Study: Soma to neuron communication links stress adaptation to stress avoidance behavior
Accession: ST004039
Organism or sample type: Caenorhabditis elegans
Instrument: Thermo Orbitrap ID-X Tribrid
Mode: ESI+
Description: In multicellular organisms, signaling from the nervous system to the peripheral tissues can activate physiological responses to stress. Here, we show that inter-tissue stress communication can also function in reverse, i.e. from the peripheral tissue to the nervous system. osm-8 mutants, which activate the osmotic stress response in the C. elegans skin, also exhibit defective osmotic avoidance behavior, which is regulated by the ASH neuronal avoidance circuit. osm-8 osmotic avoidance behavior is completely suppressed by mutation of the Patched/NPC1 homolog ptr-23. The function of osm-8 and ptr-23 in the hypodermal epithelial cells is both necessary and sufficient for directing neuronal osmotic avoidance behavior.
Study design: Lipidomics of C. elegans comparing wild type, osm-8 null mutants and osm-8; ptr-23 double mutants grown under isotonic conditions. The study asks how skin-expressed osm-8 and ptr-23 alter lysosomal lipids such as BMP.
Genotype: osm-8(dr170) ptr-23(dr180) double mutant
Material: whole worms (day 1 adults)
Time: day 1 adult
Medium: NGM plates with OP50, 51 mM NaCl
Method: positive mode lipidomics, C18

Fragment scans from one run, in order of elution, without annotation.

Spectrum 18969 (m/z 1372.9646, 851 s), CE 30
- over 30%: 495.264,496.272,497.273,552.331,553.336,607.390,608.396,609.397,610.400,664.460,665.461,666.464
- 5 to 30%: 173.001,174.100,203.766,248.859,551.331,554.339,663.460,891.616,902.154,955.651

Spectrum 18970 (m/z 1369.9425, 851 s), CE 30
- over 30%: 495.266,551.329,607.391,663.454
- 5 to 30%: 439.202,552.334,608.400,664.457
- up to 5%: 283.739,495.187,496.270,708.513,796.305,911.664

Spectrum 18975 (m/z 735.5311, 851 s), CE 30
- over 30%: 135.156,184.074,217.885,422.242,607.404

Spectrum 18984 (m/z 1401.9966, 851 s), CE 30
- over 30%: 222.030,361.272,447.030,736.286,1368.753

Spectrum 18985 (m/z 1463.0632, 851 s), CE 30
- over 30%: 184.073
- 5 to 30%: 251.881,561.874,684.723,800.616

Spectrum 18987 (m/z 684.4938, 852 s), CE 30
- over 30%: 95.086,155.862,352.997,361.273,363.292,497.270,498.273,499.277,553.333,554.335,555.342,610.401,611.405
- 5 to 30%: 225.893,496.265

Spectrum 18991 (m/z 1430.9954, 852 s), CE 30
- over 30%: 341.304,627.535,628.537
- 5 to 30%: 203.180,342.308
- up to 5%: 220.785,308.700,570.572

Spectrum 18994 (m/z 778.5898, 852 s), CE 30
- over 30%: 116.143,184.073
- 5 to 30%: 185.076,186.078
- up to 5%: 86.097,97.101,104.107,116.107,125.000,407.656,526.322,637.553

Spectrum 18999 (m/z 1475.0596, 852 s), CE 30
- over 30%: 169.206,184.074,365.712,726.371

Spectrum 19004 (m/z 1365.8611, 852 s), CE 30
- over 30%: 361.688,386.792,625.015,701.405,702.413,703.416

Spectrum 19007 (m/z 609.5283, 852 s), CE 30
- over 30%: 441.210,496.269,497.272,553.335
- 5 to 30%: 384.144,385.147,439.203,440.207,495.266,498.274,552.331
- up to 5%: 383.141,442.213,554.337

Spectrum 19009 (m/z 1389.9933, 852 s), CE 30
- over 30%: 335.257,336.262,392.293
- 5 to 30%: 778.976

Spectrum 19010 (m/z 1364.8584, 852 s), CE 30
- over 30%: 701.409,702.412
- 5 to 30%: 172.046,561.531

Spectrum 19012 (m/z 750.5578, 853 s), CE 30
- over 30%: 88.112

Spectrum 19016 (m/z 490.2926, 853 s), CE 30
- over 30%: 72.044
- 5 to 30%: 83.503,90.647,108.083

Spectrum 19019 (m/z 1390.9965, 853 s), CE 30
- over 30%: 335.258,457.015,882.827,957.146

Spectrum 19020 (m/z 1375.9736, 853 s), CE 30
- over 30%: 213.825,234.745,290.240,302.321,437.719,499.301,552.331,553.334,608.400,609.398,665.468,666.465,673.275,1060.333,1354.726

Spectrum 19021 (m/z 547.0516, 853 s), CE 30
- over 30%: 59.165,82.629,177.750,302.187,378.854,414.548

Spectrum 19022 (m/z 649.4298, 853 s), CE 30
- over 30%: 87.818,103.214,295.504,321.853,341.962

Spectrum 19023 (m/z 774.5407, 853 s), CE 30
- over 30%: 184.073
- up to 5%: 86.096,125.000

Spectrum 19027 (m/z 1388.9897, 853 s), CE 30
- over 30%: 335.259
- 5 to 30%: 391.715,392.297,674.563,809.163

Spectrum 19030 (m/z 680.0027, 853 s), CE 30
- over 30%: 495.266,551.328,607.391,663.454
- 5 to 30%: 439.204
- up to 5%: 495.196,495.359,607.290,611.394

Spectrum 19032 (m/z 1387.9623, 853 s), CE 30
- over 30%: 208.757,247.226,319.261,335.262,664.472

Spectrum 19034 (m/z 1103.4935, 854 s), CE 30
- over 30%: 123.090,492.556,541.347,661.508,709.142,843.664

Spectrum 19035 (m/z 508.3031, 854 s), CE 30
- over 30%: 72.044,143.145,211.836,339.290,411.099

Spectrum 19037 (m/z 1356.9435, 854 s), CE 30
- over 30%: 495.265,551.329,607.394,663.455
- 5 to 30%: 175.939,180.010,244.724,301.157,330.767,401.394,592.279,1090.338

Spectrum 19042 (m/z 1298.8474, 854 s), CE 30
- over 30%: 209.555,370.806,417.440,479.767

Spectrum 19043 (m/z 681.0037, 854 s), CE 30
- over 30%: 495.265,551.328,552.332,607.391,608.394
- 5 to 30%: 439.205,496.269,663.453,664.460
- up to 5%: 149.890,434.270,440.211,495.195,551.239

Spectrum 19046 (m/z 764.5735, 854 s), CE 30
- over 30%: 102.128
- up to 5%: 103.131

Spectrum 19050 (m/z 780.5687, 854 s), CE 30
- over 30%: 118.122
- up to 5%: 86.096,101.119,116.143,118.087,119.126,184.073

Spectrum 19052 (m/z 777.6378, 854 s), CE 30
- over 30%: 184.073
- 5 to 30%: 185.077,186.078
- up to 5%: 86.096,104.107,116.143,124.999

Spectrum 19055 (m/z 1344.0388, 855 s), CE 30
- over 30%: 495.266,496.269,551.328,552.332,607.391,608.394,663.454,664.457
- 5 to 30%: 439.204,440.207,609.396,665.463
- up to 5%: 383.141,497.270,553.333

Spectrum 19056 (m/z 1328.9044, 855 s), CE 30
- over 30%: 495.266,496.269,497.273,551.329,552.332,553.335,608.394,609.398
- 5 to 30%: 439.204,440.206,441.211,498.277,554.338,607.391,610.402,663.457,664.456,665.461,666.454
- up to 5%: 209.214,383.141,384.145,442.219,496.175,496.199,496.363,551.222,551.432,896.366

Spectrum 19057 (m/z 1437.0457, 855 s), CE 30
- over 30%: 184.073
- 5 to 30%: 570.562,667.409,775.547

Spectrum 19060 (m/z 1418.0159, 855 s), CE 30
- over 30%: 611.539,612.546,613.551,614.557,1187.886
- 5 to 30%: 570.067,906.498

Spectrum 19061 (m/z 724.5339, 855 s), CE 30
- over 30%: 100.908,495.266,496.271,497.278,552.330,553.339,609.398
- 5 to 30%: 126.020,271.756,378.738,465.687

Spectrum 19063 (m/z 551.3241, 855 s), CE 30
- over 30%: 440.207,496.269
- 5 to 30%: 383.141,384.144,439.203,495.266
- up to 5%: 327.079,328.082,441.208,497.272

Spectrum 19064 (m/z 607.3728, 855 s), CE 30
- over 30%: 439.203,495.265
- 5 to 30%: 383.141,551.328
- up to 5%: 327.078,440.206,496.269,552.331

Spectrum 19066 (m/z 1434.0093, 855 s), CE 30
- over 30%: 184.073,341.307,342.308,628.539,629.546,630.554
- 5 to 30%: 163.180,306.253,393.836,640.114,738.411,911.400,980.244

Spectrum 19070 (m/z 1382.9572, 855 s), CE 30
- over 30%: 577.517,578.523,579.527
- 5 to 30%: 165.049,1195.021
